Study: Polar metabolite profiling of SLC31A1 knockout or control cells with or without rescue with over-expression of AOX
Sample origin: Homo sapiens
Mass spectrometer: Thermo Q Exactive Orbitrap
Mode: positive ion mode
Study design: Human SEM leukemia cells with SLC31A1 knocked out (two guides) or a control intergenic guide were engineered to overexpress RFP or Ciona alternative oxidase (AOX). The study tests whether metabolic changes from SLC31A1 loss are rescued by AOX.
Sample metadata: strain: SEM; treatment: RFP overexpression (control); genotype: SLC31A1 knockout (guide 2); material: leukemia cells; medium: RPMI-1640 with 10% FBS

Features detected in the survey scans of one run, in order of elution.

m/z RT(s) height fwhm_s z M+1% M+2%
257.112 225 4.0e4 15 - - -
766.530 225 3.6e4 18 - - -
308.279 225 2.7e4 7 - - -
142.086 225 2.7e4 15 - - -
326.105 225 2.5e4 10 - - -
154.050 226 1.0e5 27 - - -
90.108 226 7.6e4 6 - - -
265.062 226 7.0e4 41 - - -
377.261 226 4.9e4 16 - - -
135.102 226 3.2e4 35 - - -
124.076 226 3.1e4 25 - - -
181.090 227 1.9e5 38 1 19 -
341.097 227 1.3e5 72 - - -
270.097 227 1.0e5 44 - - -
351.081 227 4.4e4 31 - - -
355.063 227 4.1e4 58 - - -
180.102 227 3.0e4 12 - - -
269.107 227 2.8e4 13 - - -
215.102 229 2.4e5 61 - - -
257.063 229 2.0e5 60 - - -
258.074 229 1.8e5 62 - - -
843.939 229 1.5e5 32 - - -
197.128 229 4.6e4 21 - - -
260.084 229 4.3e4 50 - - -
369.109 229 3.7e4 24 - - -
157.170 229 3.3e4 18 - - -
438.377 229 3.1e4 27 - - -
720.585 230 3.8e4 25 - - -
400.253 230 3.5e4 28 - - -
239.128 230 3.1e4 18 - - -
241.070 230 3.0e4 12 - - -
144.175 232 5.3e4 32 - - -
335.006 232 4.9e4 16 - - -
311.185 232 4.1e4 27 - - -
140.071 232 3.8e4 12 - - -
248.113 232 3.4e4 16 - - -
259.081 233 3.4e5 60 - - -
257.066 233 2.0e5 58 - - -
256.965 233 4.9e4 30 - - -
193.143 233 4.9e4 90 - - -
431.035 233 3.3e4 35 - - -
175.148 233 3.3e4 12 - - -
414.050 233 3.0e4 9 - - -
349.067 233 3.0e4 10 - - -
157.097 235 3.4e5 27 1 9 -
164.055 235 4.3e4 19 - - -
285.053 235 3.5e4 22 - - -
146.045 235 3.4e4 16 - - -
295.092 235 3.2e4 13 - - -
187.060 235 3.0e4 10 - - -
187.079 235 3.0e4 10 - - -
170.045 235 2.9e4 10 - - -
107.060 235 2.7e4 24 - - -
269.077 236 6.1e4 24 - - -
158.190 236 5.5e4 40 - - -
796.579 236 2.7e4 19 - - -
388.253 238 4.1e4 44 - - -
277.200 238 4.0e4 16 - - -
414.028 239 8.4e4 30 - - -
137.059 239 4.2e4 15 - - -
449.981 239 3.0e4 10 - - -
217.082 241 3.8e4 19 - - -
192.138 241 3.1e4 9 - - -
167.107 241 2.8e4 18 - - -
157.050 241 2.5e4 13 - - -
257.059 242 6.6e4 53 - - -
187.071 242 2.9e4 25 - - -
184.108 244 3.4e4 35 - - -
142.086 244 3.3e4 18 - - -
308.097 244 2.8e4 13 - - -
217.107 244 2.5e4 9 - - -
89.997 245 3.8e5 32 - - -
336.023 245 5.3e4 89 - - -
492.985 245 3.8e4 44 - - -
309.126 245 2.8e4 19 - - -
414.232 247 4.0e4 30 - - -
199.071 247 3.1e4 21 - - -
315.121 248 4.8e4 9 - - -
413.785 248 3.8e4 27 - - -
128.034 250 6.8e4 21 - - -
210.134 250 5.4e4 28 - - -
306.081 250 4.1e4 27 - - -
90.547 250 3.0e4 16 - - -
394.351 250 2.5e4 13 - - -
286.092 251 2.0e5 30 1 16 -
210.043 251 6.2e4 49 - - -
113.023 251 2.6e4 9 - - -
222.032 251 2.5e4 13 - - -
110.060 251 2.5e4 12 - - -
347.107 253 4.9e4 19 - - -
262.201 253 4.4e4 15 - - -
414.050 253 3.9e4 12 - - -
185.101 253 3.0e4 12 - - -
422.976 253 2.6e4 12 - - -
208.108 253 2.5e4 34 - - -
131.034 253 2.5e4 13 - - -
246.097 254 5.7e4 33 - - -
870.939 254 4.8e4 90 - - -
160.133 254 3.1e4 19 - - -
209.154 254 3.1e4 58 - - -
148.087 254 3.0e4 7 - - -
73.065 254 2.7e4 38 - - -
172.141 254 2.6e4 12 - - -
301.102 256 5.4e4 52 - - -
330.117 256 4.9e4 28 - - -
791.555 256 4.1e4 37 - - -
245.065 256 3.7e4 28 - - -
140.071 256 3.3e4 21 - - -
193.134 256 3.2e4 59 - - -
681.476 256 2.9e4 27 - - -
721.503 256 2.9e4 18 - - -
178.035 256 2.8e4 31 - - -
156.138 256 2.7e4 31 - - -
188.055 256 2.6e4 10 - - -
438.376 256 2.4e4 16 - - -
218.139 257 5.9e4 22 - - -
576.003 257 5.9e4 33 - - -
904.585 257 4.0e4 15 - - -
115.087 257 3.5e4 7 - - -
285.108 257 3.3e4 35 - - -
836.605 257 3.3e4 25 - - -
198.149 257 3.2e4 55 - - -
809.583 259 5.0e4 24 - - -
403.004 259 4.4e4 25 - - -
192.138 259 3.0e4 53 - - -
188.129 259 2.9e4 25 - - -
153.091 259 2.8e4 33 - - -
159.113 259 2.7e4 86 - - -
157.061 260 1.0e5 80 - - -
256.082 260 3.9e4 77 - - -
315.174 260 3.7e4 15 - - -
253.082 260 3.6e4 35 - - -
281.099 260 3.4e4 10 - - -
240.142 260 3.2e4 44 - - -
384.294 260 3.2e4 10 - - -
164.067 260 2.8e4 59 - - -
245.194 260 2.7e4 12 - - -
222.097 261 1.7e5 6 - - -
211.169 261 3.3e4 44 - - -
243.097 261 2.9e4 25 - - -
343.152 261 2.9e4 18 - - -
212.103 263 1.1e5 19 - - -
783.565 263 3.9e4 15 - - -
136.112 263 3.4e4 50 - - -
199.097 263 2.8e4 16 - - -
149.064 264 1.3e5 77 - - -
312.114 264 3.8e4 33 - - -
834.596 264 3.4e4 34 - - -
766.530 264 3.3e4 16 - - -
871.935 264 2.9e4 30 - - -
150.063 264 2.7e4 9 - - -
158.118 266 1.6e5 21 - - -
434.311 266 2.9e4 28 - - -
126.074 266 2.5e4 27 - - -
187.180 267 1.5e5 21 1 20 -
241.155 267 1.3e5 37 - - -
315.122 267 8.2e4 30 - - -
174.057 267 4.1e4 43 - - -
785.581 267 3.4e4 27 - - -
770.559 267 3.3e4 24 - - -
294.227 267 3.2e4 15 - - -
100.076 267 2.5e4 40 - - -
230.113 269 5.7e4 30 - - -
813.613 269 3.2e4 31 - - -
124.087 270 2.0e5 6 - - -
233.113 270 3.6e4 40 - - -
311.185 270 3.2e4 13 - - -
794.599 270 3.0e4 22 - - -
482.404 270 2.8e4 9 - - -
414.034 272 2.4e5 61 - - -
205.071 272 4.6e4 31 - - -
217.107 272 3.2e4 28 - - -
174.112 272 2.6e4 10 - - -
136.076 272 2.6e4 31 - - -
167.034 272 2.5e4 22 - - -
187.108 273 6.4e4 37 - - -
326.253 273 3.5e4 37 - - -
315.174 273 2.9e4 27 - - -
262.092 275 8.9e4 27 - - -
229.155 275 4.1e4 30 - - -
735.568 275 3.8e4 38 - - -
166.093 276 2.9e4 10 - - -
239.128 276 2.5e4 25 - - -
217.071 278 7.1e4 114 - - -
94.045 278 3.0e4 12 - - -
815.629 278 2.9e4 27 - - -
89.995 279 1.5e5 30 - - -
118.065 279 8.0e4 40 - - -
207.124 279 3.9e4 90 - - -
811.053 279 3.3e4 27 - - -
309.126 279 2.8e4 22 - - -
128.101 281 3.5e5 24 - - -
111.081 281 1.1e5 18 - - -
207.113 281 4.9e4 33 - - -
91.054 281 3.2e4 24 - - -
85.028 281 2.8e4 27 - - -
172.116 281 2.7e4 16 - - -
199.116 282 5.0e4 25 - - -
190.086 282 3.0e4 34 - - -
403.304 282 2.9e4 33 - - -
